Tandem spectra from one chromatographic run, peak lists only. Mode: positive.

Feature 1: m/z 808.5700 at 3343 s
strong (>30%): 749.536 667.631 417.335 392.270 184.004
medium (5-30%): 790.645 646.616 628.643 625.607 446.341 420.299 389.263
weak (<5%): 421.293

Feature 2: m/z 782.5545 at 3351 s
strong (>30%): 723.551 641.637 420.323 392.305 184.051
medium (5-30%): 764.650 620.668 602.642 599.551 393.303 391.325 363.274
weak (<5%): 627.591 421.311

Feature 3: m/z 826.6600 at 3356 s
strong (>30%): 685.640 627.569 184.009
medium (5-30%): 826.665 767.550 684.729

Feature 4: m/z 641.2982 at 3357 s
strong (>30%): 623.998 622.682 267.275
medium (5-30%): 585.494 339.991

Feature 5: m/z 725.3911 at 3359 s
strong (>30%): 708.368 351.325
medium (5-30%): 707.455 365.239 364.243 339.985 333.314
weak (<5%): 666.502 362.266

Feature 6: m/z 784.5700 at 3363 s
strong (>30%): 725.545 643.624 446.335 390.248 183.993
medium (5-30%): 766.637 724.530 601.605 421.276 418.291 395.322 393.302 392.291 339.348

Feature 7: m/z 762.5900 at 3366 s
strong (>30%): 184.036
medium (5-30%): 577.577 186.029 185.009

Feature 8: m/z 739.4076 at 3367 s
strong (>30%): 722.294 365.347
medium (5-30%): 379.319 378.271 347.330 339.973

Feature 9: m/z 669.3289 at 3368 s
strong (>30%): 652.333 651.686 650.715 613.523 339.997 295.271
medium (5-30%): 612.591 557.505 545.569 544.547 311.268 283.228 277.325 253.965

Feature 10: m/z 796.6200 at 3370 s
strong (>30%): 737.585 655.618 634.666 616.640 184.026
medium (5-30%): 796.623 778.656 736.617 618.680 405.330 392.289 185.000
weak (<5%): 753.650 613.629

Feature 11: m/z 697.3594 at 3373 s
strong (>30%): 680.215 323.278
medium (5-30%): 678.896 641.571 340.080 305.351
weak (<5%): 573.541

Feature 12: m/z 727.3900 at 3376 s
strong (>30%): 710.234 668.551 364.282 353.355 351.425
medium (5-30%): 709.068 671.566 586.626 365.253 363.325 352.383 341.960 335.392 333.333

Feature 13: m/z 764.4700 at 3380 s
strong (>30%): 184.072
medium (5-30%): 640.597 322.345 186.076 185.075

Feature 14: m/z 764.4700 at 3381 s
strong (>30%): 747.473 408.407 407.390 390.393 184.002
medium (5-30%): 746.735 640.689 623.541 389.403 378.255 321.994 186.012 185.009
weak (<5%): 322.999

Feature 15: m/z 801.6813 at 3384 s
strong (>30%): 184.007
medium (5-30%): 784.728 759.573 661.638 184.972
weak (<5%): 783.732

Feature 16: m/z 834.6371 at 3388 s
strong (>30%): 474.384
medium (5-30%): 816.679 475.141 361.267 184.034
weak (<5%): 693.675

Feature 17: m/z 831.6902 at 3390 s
strong (>30%): 813.684 184.001
medium (5-30%): 669.700
weak (<5%): 788.632 787.698 772.567 668.673

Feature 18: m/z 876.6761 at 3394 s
strong (>30%): 183.985
medium (5-30%): 817.732 735.653 691.803 577.568 526.361
weak (<5%): 859.702

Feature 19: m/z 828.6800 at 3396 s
strong (>30%): 184.019
medium (5-30%): 810.717 769.547 687.672 666.673 629.590 185.025

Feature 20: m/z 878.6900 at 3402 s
strong (>30%): 183.996
medium (5-30%): 819.693 737.690 184.916
weak (<5%): 761.660 742.733

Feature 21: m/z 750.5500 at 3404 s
strong (>30%): 732.570 392.294 390.273 387.288 364.265 184.036
medium (5-30%): 609.563 365.260 361.267 359.248 185.013
weak (<5%): 186.016

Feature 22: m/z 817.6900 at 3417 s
strong (>30%): 655.683 184.020
medium (5-30%): 799.721 654.726 632.621 184.994

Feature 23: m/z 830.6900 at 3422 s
strong (>30%): 184.025
medium (5-30%): 812.770 787.615 771.517 689.662 668.678 184.983

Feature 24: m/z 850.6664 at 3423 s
strong (>30%): 850.668
medium (5-30%): 438.994 341.668 218.272 215.200 184.071

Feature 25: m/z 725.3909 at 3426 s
strong (>30%): 708.415 351.354
medium (5-30%): 707.696 666.542 365.316 364.259 340.014
weak (<5%): 362.304 361.286

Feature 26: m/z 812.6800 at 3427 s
strong (>30%): 650.683 632.671 631.683
medium (5-30%): 649.691 648.668 634.689 633.698 630.688 627.593 620.680

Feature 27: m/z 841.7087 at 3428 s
strong (>30%): 184.009
medium (5-30%): 823.736 717.670 656.661

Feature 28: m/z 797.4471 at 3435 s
strong (>30%): 780.432 423.425 184.009
medium (5-30%): 738.604 737.579 656.609 616.659
weak (<5%): 459.240 184.980

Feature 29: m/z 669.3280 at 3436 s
strong (>30%): 652.278 651.656 650.660 295.247
medium (5-30%): 613.493 545.570 339.950
weak (<5%): 277.293

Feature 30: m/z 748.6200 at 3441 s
strong (>30%): 364.252 184.016
medium (5-30%): 730.575 607.599 385.283 184.925

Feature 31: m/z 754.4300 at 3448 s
strong (>30%): 737.433 380.366 379.379 362.362
medium (5-30%): 736.699 711.561 695.485 613.576 393.279 392.287 363.279 361.347 340.966 339.971

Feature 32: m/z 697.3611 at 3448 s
strong (>30%): 680.180 323.289
medium (5-30%): 678.819 641.592 573.579 411.370 339.980 305.294
weak (<5%): 311.283

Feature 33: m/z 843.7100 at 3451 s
strong (>30%): 183.995
medium (5-30%): 825.756 824.761 505.208 186.005 185.002

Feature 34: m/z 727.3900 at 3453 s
strong (>30%): 710.423 709.695 668.529 364.258 351.320
medium (5-30%): 586.666 390.378 366.319 365.274 363.386 353.318 352.414 341.991 335.328

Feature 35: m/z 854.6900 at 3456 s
strong (>30%): 713.692 184.020
medium (5-30%): 854.702 795.629 794.634 655.614 184.992

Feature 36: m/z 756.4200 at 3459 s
strong (>30%): 739.335 380.386 379.365 362.390
medium (5-30%): 697.587 615.726 382.388 381.400 364.442 361.333 342.000 341.102 340.091 184.078

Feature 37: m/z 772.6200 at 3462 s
strong (>30%): 184.026
medium (5-30%): 729.513 631.609 378.241
weak (<5%): 504.445

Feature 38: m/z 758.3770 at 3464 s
strong (>30%): 420.352 392.323 184.023
medium (5-30%): 740.687 395.382 367.341 364.278 339.316
weak (<5%): 698.579 503.163 390.360 281.038

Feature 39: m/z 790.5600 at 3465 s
strong (>30%): 605.551 184.013
medium (5-30%): 649.530 184.998
weak (<5%): 606.158

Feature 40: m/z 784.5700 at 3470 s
strong (>30%): 725.556 448.362 392.302 184.035
medium (5-30%): 766.665 724.560 643.685 601.576 474.486 446.347 420.324 395.330 393.351 390.279

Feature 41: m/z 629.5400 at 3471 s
strong (>30%): 342.283 341.294
medium (5-30%): 612.641 611.656 345.259 343.291 289.251 271.200 267.196 264.259

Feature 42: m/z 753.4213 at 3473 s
strong (>30%): 736.388 379.378 361.378
medium (5-30%): 339.997

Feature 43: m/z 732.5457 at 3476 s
strong (>30%): 392.249 183.985
medium (5-30%): 714.564 591.564 420.307 393.239 364.231 341.268

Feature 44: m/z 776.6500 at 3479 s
strong (>30%): 392.308 184.020
medium (5-30%): 758.607 635.628 591.577 390.274 385.267 184.952

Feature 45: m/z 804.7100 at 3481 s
strong (>30%): 663.687 184.039
medium (5-30%): 786.773 605.604 185.031
weak (<5%): 680.690

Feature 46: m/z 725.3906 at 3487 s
strong (>30%): 708.410 365.256 364.248 351.328
medium (5-30%): 707.768 666.534 362.267 361.251 340.001 333.330

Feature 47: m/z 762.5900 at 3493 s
strong (>30%): 184.021
medium (5-30%): 577.540 186.018 185.023
weak (<5%): 621.630

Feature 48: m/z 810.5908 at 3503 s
strong (>30%): 648.632 630.626 183.982
medium (5-30%): 792.640 751.547 669.619 632.664 625.530 618.625 448.335 420.297
weak (<5%): 750.595 392.265

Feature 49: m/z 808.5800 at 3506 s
strong (>30%): 749.598 448.374 184.048
medium (5-30%): 790.645 667.669 646.738 630.659 628.692 625.598 420.352 417.372 392.345 389.331 361.292

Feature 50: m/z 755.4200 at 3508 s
strong (>30%): 738.322 381.383 380.406 379.368
medium (5-30%): 696.553 695.642 614.653 393.318 392.369 363.419 362.403 361.398 342.073 340.000

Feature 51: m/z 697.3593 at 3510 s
strong (>30%): 680.267 323.285
medium (5-30%): 678.847 641.525 573.637 339.973 305.325
weak (<5%): 599.733

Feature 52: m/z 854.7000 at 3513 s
strong (>30%): 713.686
medium (5-30%): 795.643 794.640 712.689 711.708 184.025
weak (<5%): 714.348

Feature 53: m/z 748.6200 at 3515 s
strong (>30%): 364.222 184.003
medium (5-30%): 730.518 607.567 390.258 385.248 184.972

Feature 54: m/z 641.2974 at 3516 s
strong (>30%): 624.066 622.693 267.203
medium (5-30%): 339.983
weak (<5%): 585.441

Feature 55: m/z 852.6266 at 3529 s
strong (>30%): 711.669
medium (5-30%): 184.004

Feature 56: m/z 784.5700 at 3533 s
strong (>30%): 725.533 183.988
medium (5-30%): 766.680 724.540 643.544 446.330 393.318 392.271 390.242
weak (<5%): 601.569 448.431

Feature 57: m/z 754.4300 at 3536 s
strong (>30%): 737.163 695.512 392.269 380.360 379.380 362.350
medium (5-30%): 613.582 394.378 393.303 363.284 361.348 341.021 339.981
weak (<5%): 571.501

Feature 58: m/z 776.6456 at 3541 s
strong (>30%): 392.273 183.997
medium (5-30%): 758.553 635.604 591.562 390.240 385.261

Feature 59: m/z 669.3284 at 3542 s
strong (>30%): 651.680 650.688
medium (5-30%): 652.353 295.257
weak (<5%): 339.981

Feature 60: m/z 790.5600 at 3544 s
strong (>30%): 605.568
medium (5-30%): 649.536 184.005

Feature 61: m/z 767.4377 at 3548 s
strong (>30%): 750.437 626.552 393.367 375.388
medium (5-30%): 749.816 708.588 707.518 339.955 183.998

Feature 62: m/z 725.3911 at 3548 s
strong (>30%): 708.413 666.501 365.258 364.233 351.324
medium (5-30%): 707.741 362.254 361.240 339.963 333.313
weak (<5%): 627.604

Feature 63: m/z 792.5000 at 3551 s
strong (>30%): 651.611 436.496 435.506 418.462 184.042
medium (5-30%): 775.528 774.668 733.652 607.637 606.666 417.473 322.024
weak (<5%): 322.997 184.999

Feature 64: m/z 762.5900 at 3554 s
strong (>30%): 184.022
medium (5-30%): 577.577 186.016 185.009

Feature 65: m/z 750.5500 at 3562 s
strong (>30%): 732.572 390.265 387.287 364.233
medium (5-30%): 609.530 392.289 365.226 361.258 359.242 184.009
weak (<5%): 626.599 185.003

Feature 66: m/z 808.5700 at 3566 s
strong (>30%): 749.583 628.710 184.026
medium (5-30%): 790.790 765.663 667.655 646.737 630.760 625.526 448.335 420.311 392.286 278.265 264.264

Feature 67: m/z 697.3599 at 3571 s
strong (>30%): 680.183 323.293
medium (5-30%): 678.766 340.004 305.290
weak (<5%): 641.482

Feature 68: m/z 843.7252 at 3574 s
strong (>30%): 184.018
medium (5-30%): 825.712 783.711 702.760 505.236
weak (<5%): 784.721

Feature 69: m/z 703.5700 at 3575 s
strong (>30%): 184.018
medium (5-30%): 685.604 365.240 364.243
weak (<5%): 340.265

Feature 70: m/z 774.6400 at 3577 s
strong (>30%): 184.000
medium (5-30%): 774.645 731.543 633.612 390.275 385.256

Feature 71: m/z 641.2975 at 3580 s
strong (>30%): 624.154 267.212
medium (5-30%): 622.648 355.371 339.961
weak (<5%): 585.477

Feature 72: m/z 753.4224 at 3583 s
strong (>30%): 736.428 379.356 361.346
medium (5-30%): 735.610 393.280 392.281 362.275 339.959

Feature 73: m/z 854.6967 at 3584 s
strong (>30%): 713.682 184.007
medium (5-30%): 796.653 795.641
weak (<5%): 794.727

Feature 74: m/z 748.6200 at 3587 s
strong (>30%): 385.254 364.248 184.008
medium (5-30%): 730.557 607.586 390.289 184.996

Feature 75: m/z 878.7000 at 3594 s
strong (>30%): 878.699 184.072
medium (5-30%): 845.744 655.125 361.376 325.350 170.099 151.824 140.883

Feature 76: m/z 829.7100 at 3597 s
strong (>30%): 184.026
medium (5-30%): 811.749 688.706
weak (<5%): 184.993

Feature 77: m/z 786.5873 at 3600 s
strong (>30%): 448.348 395.341 392.287 184.050
medium (5-30%): 768.664 474.395 420.316 339.254
weak (<5%): 364.253

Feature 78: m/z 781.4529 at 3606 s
strong (>30%): 407.409 389.396
medium (5-30%): 764.466 763.834 721.524 657.645 656.651 339.968
weak (<5%): 640.655

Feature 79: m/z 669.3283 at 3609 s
strong (>30%): 652.386 651.742 650.684 295.327
medium (5-30%): 544.562 339.940 277.287
weak (<5%): 311.353

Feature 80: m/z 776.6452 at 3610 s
strong (>30%): 392.285 184.010
medium (5-30%): 758.571 635.603 591.569 577.540 390.280 387.291 385.269 184.917

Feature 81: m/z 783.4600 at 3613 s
strong (>30%): 766.404 724.508 723.494 409.398 408.396 407.390 389.364 183.975
medium (5-30%): 765.572 599.572 391.383 390.400 341.936 339.946

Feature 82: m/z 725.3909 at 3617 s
strong (>30%): 707.591 666.523 365.242 364.252 362.266 351.315
medium (5-30%): 708.378 682.538 627.524 361.266 339.989 333.318
weak (<5%): 601.605

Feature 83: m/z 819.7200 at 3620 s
strong (>30%): 184.029
medium (5-30%): 801.783 800.786 186.001 184.995

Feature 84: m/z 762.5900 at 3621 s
strong (>30%): 184.017
medium (5-30%): 577.534 186.008 185.006
weak (<5%): 621.627

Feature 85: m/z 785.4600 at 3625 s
strong (>30%): 725.560 409.418 184.003
medium (5-30%): 768.478 767.660 726.611 411.447 410.391 408.411 407.424 391.405 390.394 342.004 184.969

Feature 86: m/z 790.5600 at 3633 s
strong (>30%): 605.596
medium (5-30%): 649.608 184.041
weak (<5%): 606.225 185.011

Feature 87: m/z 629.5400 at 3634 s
strong (>30%): 342.295 341.302
medium (5-30%): 611.578 345.254 343.295 289.219 271.282 267.205 264.229
weak (<5%): 612.630 555.505 327.329

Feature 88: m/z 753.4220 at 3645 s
strong (>30%): 736.450 392.292 379.381 361.365
medium (5-30%): 735.738 734.664 393.306 364.271 362.299 339.995
weak (<5%): 612.549

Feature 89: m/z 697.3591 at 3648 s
strong (>30%): 680.348 679.708 678.730 323.265
medium (5-30%): 339.968 305.266

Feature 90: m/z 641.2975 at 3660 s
strong (>30%): 624.133 622.680 267.229
medium (5-30%): 585.433 355.324 340.003 284.320 283.322
weak (<5%): 624.820

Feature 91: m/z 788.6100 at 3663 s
strong (>30%): 183.995
medium (5-30%): 647.627 603.539
weak (<5%): 184.981

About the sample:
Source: Homo sapiens
Mass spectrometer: LTQ Orbitrap Velos
Study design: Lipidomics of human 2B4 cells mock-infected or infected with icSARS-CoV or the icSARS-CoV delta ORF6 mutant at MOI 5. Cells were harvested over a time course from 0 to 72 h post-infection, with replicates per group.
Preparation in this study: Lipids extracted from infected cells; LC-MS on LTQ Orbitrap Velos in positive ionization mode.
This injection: method: lipidomics, positive ionization, LTQ Orbitrap Velos; dose: MOI 5; time: 24 h post-infection; strain: 2B4; treatment: mock infection; material: cells
Dataset: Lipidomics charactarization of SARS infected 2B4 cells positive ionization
